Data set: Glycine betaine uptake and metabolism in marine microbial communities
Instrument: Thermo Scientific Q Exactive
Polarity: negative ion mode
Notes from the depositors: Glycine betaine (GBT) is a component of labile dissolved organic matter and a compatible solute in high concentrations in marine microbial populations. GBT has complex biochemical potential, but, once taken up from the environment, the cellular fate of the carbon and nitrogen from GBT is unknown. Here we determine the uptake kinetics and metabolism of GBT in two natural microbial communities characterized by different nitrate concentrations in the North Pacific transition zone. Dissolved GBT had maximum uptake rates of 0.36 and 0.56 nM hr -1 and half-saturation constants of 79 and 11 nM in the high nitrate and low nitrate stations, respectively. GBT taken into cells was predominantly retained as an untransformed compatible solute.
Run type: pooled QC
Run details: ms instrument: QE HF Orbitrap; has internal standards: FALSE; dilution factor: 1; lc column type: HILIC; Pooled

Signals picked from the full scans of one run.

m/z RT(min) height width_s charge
61.000 21.30 1.3e6 19 -
60.983 21.31 7.9e5 4 -
60.983 21.31 1.4e6 6 -
61.115 21.31 1.1e6 1 -
95.024 21.32 5.2e5 7 -
60.008 21.33 2.3e6 12 -
60.967 21.34 2.0e6 2 -
61.017 21.35 1.8e6 4 -
90.970 21.35 1.4e6 14 -
109.040 21.37 2.7e6 6 -
68.013 21.37 1.2e6 2 -
122.035 21.37 1.0e6 2 -
136.051 21.37 8.7e5 3 -
148.051 21.37 8.7e5 3 -
92.024 21.37 8.3e5 4 -
163.062 21.37 7.7e5 2 -
66.009 21.37 6.5e5 5 -
107.024 21.37 6.2e5 1 -
65.997 21.37 5.5e5 3 -
108.019 21.37 5.4e5 2 -
124.051 21.37 5.0e5 2 -
60.967 21.39 2.4e6 2 -
60.983 21.40 1.3e6 2 -
60.967 21.41 1.4e6 2 -
61.017 21.41 1.2e6 2 -
107.035 21.41 2.0e6 1 -
145.051 21.41 1.0e6 2 -
122.035 21.41 7.2e5 2 -
131.035 21.41 6.1e5 1 -
120.056 21.41 5.8e5 2 -
61.017 21.42 2.1e6 2 -
105.045 21.42 6.0e5 3 -
134.035 21.42 5.9e5 2 -
130.040 21.42 5.4e5 1 -
60.966 21.42 1.5e6 1 -
61.004 21.42 4.9e5 1 -
60.008 21.43 2.4e6 7 -
60.983 21.45 1.3e6 3 -
74.993 21.47 2.3e6 11 -
94.979 21.47 8.2e5 8 -
61.017 21.49 1.5e6 3 -
61.115 21.49 1.4e6 2 -
60.869 21.50 1.4e6 2 -
60.967 21.50 7.8e5 2 -
61.001 21.50 1.3e6 1 -
93.033 21.51 1.0e6 5 1
120.019 21.51 6.7e5 2 -
90.009 21.55 1.4e6 5 -
119.024 21.55 1.2e6 5 -
176.046 21.55 4.7e5 3 -
107.024 21.55 3.0e6 2 1
122.035 21.55 2.9e6 2 1
96.008 21.55 2.5e6 3 1
72.992 21.55 2.4e6 2 -
95.024 21.55 2.3e6 3 -
92.024 21.55 2.3e6 3 -
111.019 21.55 2.2e6 3 -
99.019 21.55 2.2e6 3 -
125.035 21.55 2.0e6 3 1
82.029 21.55 2.0e6 5 -
108.019 21.55 1.6e6 2 1
134.035 21.55 1.6e6 4 -
85.003 21.55 1.6e6 3 -
94.003 21.55 1.5e6 2 -
136.051 21.55 1.5e6 2 1
137.035 21.55 1.5e6 2 1
113.035 21.55 1.4e6 2 -
123.019 21.55 1.4e6 3 -
114.019 21.55 1.4e6 3 -
97.040 21.55 1.2e6 3 -
110.035 21.55 1.1e6 2 -
84.008 21.55 1.1e6 3 -
74.019 21.55 1.1e6 4 -
148.051 21.55 1.1e6 5 1
138.030 21.55 1.1e6 2 -
152.046 21.55 1.1e6 2 1
150.030 21.55 1.0e6 5 -
164.046 21.55 1.0e6 2 -
124.051 21.55 9.8e5 2 -
121.040 21.55 9.2e5 2 -
120.019 21.55 8.7e5 3 -
141.030 21.55 8.2e5 2 -
153.030 21.55 6.9e5 3 -
166.061 21.55 6.9e5 2 -
126.030 21.55 6.8e5 2 -
146.035 21.55 6.7e5 4 -
163.062 21.55 6.6e5 2 -
105.045 21.55 6.5e5 4 -
140.046 21.55 6.5e5 2 -
117.020 21.55 6.5e5 4 -
139.050 21.55 6.4e5 2 -
82.040 21.55 6.3e5 3 -
126.019 21.55 6.3e5 2 -
127.050 21.55 6.2e5 2 -
131.035 21.55 6.2e5 5 -
149.046 21.55 6.1e5 4 -
98.035 21.55 5.8e5 2 -
123.055 21.55 5.7e5 2 -
127.014 21.55 5.5e5 3 -
182.056 21.55 5.4e5 2 -
124.014 21.55 5.4e5 3 -
161.046 21.55 5.3e5 2 -
111.055 21.55 5.3e5 2 -
128.034 21.55 5.2e5 2 -
179.057 21.55 5.2e5 2 -
155.045 21.55 5.1e5 2 -
84.019 21.55 5.0e5 2 -
121.051 21.55 5.0e5 2 -
151.050 21.55 5.0e5 2 -
191.057 21.55 4.8e5 4 -
149.035 21.55 4.8e5 3 -
88.003 21.55 4.7e5 5 -
129.030 21.55 4.7e5 2 -
178.062 21.55 4.7e5 4 -
116.024 21.55 4.5e5 5 -
109.003 21.56 1.1e6 2 -
94.029 21.56 4.8e5 5 -
116.034 21.58 6.8e5 4 -
